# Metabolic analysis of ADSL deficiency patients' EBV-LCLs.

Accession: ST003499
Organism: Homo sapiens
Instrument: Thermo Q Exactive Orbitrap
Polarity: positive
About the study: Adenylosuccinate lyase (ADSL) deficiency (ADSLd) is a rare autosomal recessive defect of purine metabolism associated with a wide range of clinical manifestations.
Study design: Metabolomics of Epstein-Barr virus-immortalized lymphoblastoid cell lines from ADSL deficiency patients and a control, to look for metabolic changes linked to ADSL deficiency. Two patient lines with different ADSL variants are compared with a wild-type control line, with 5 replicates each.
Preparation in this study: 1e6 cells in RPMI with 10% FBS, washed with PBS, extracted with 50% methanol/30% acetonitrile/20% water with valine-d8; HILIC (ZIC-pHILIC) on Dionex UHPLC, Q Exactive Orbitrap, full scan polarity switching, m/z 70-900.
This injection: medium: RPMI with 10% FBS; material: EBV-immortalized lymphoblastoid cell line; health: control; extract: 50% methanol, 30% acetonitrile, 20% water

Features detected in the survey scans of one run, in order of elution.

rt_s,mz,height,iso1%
619,681.175,1.2e5,-
619,194.080,1.2e5,-
619,271.166,1.2e5,-
620,301.112,2.7e5,-
620,382.200,1.6e5,-
621,345.076,5.2e5,-
621,131.118,4.7e5,-
621,388.112,4.2e5,-
621,339.621,3.2e5,-
621,513.126,2.8e5,-
621,331.060,2.3e5,-
621,427.154,2.2e5,-
621,536.165,1.9e5,-
621,88.039,1.6e5,-
621,452.394,1.5e5,-
621,403.131,9.0e4,-
621,232.040,8.3e4,-
623,499.111,2.8e5,-
623,174.087,2.1e5,-
623,131.082,1.7e5,-
623,461.139,1.3e5,-
623,496.420,1.1e5,-
623,220.182,1.0e5,-
624,212.063,2.7e5,-
624,145.097,2.5e5,-
624,253.180,2.5e5,-
624,152.047,2.2e5,-
624,88.112,1.9e5,-
624,178.059,1.8e5,-
624,301.143,1.8e5,-
624,248.170,1.6e5,-
624,304.300,1.5e5,-
624,408.368,1.4e5,-
624,656.251,1.4e5,-
624,251.070,1.4e5,-
624,186.124,1.4e5,-
624,168.066,1.3e5,-
625,144.085,2.3e5,-
625,332.005,1.6e5,-
625,114.066,1.5e5,-
625,247.129,1.2e5,-
625,130.123,9.1e4,-
625,520.332,8.8e4,-
626,190.098,2.2e5,-
626,130.159,1.8e5,-
626,213.022,1.6e5,-
626,141.066,1.4e5,-
626,199.007,1.2e5,-
626,610.183,1.1e5,-
626,200.128,1.1e5,-
626,140.071,1.0e5,-
626,190.050,8.7e4,-
626,231.033,8.7e4,-
626,140.068,8.6e4,-
626,108.056,8.2e4,-
628,128.954,8.8e5,-
628,202.107,1.4e5,-
628,168.946,1.3e5,-
628,288.225,1.3e5,-
628,158.118,1.0e5,-
628,215.125,9.2e4,-
628,198.185,9.1e4,-
628,780.633,7.8e4,-
629,80.049,2.9e5,-
629,666.131,2.8e5,-
629,225.135,2.3e5,-
629,207.159,1.8e5,-
629,187.108,1.7e5,-
629,82.065,1.5e5,-
629,126.074,1.5e5,-
629,272.150,1.5e5,-
629,432.068,1.5e5,-
629,430.071,1.4e5,-
629,256.175,1.2e5,-
629,180.102,1.2e5,-
629,156.138,1.2e5,-
629,236.149,1.2e5,-
629,172.110,1.2e5,-
629,186.113,1.1e5,-
629,133.080,1.0e5,-
629,208.128,9.7e4,-
629,158.173,9.6e4,-
629,182.081,9.5e4,-
629,226.107,9.3e4,-
629,364.342,8.9e4,-
629,179.128,7.9e4,-
630,157.097,3.2e5,-
630,127.087,3.1e5,-
630,240.142,3.0e5,-
630,205.144,2.4e5,-
630,344.034,2.3e5,-
630,405.199,2.2e5,-
630,105.068,1.8e5,-
630,212.109,1.6e5,-
630,198.113,1.4e5,-
630,261.145,1.4e5,-
630,154.086,1.3e5,-
630,342.202,1.3e5,-
630,169.097,1.2e5,-
630,176.103,1.2e5,-
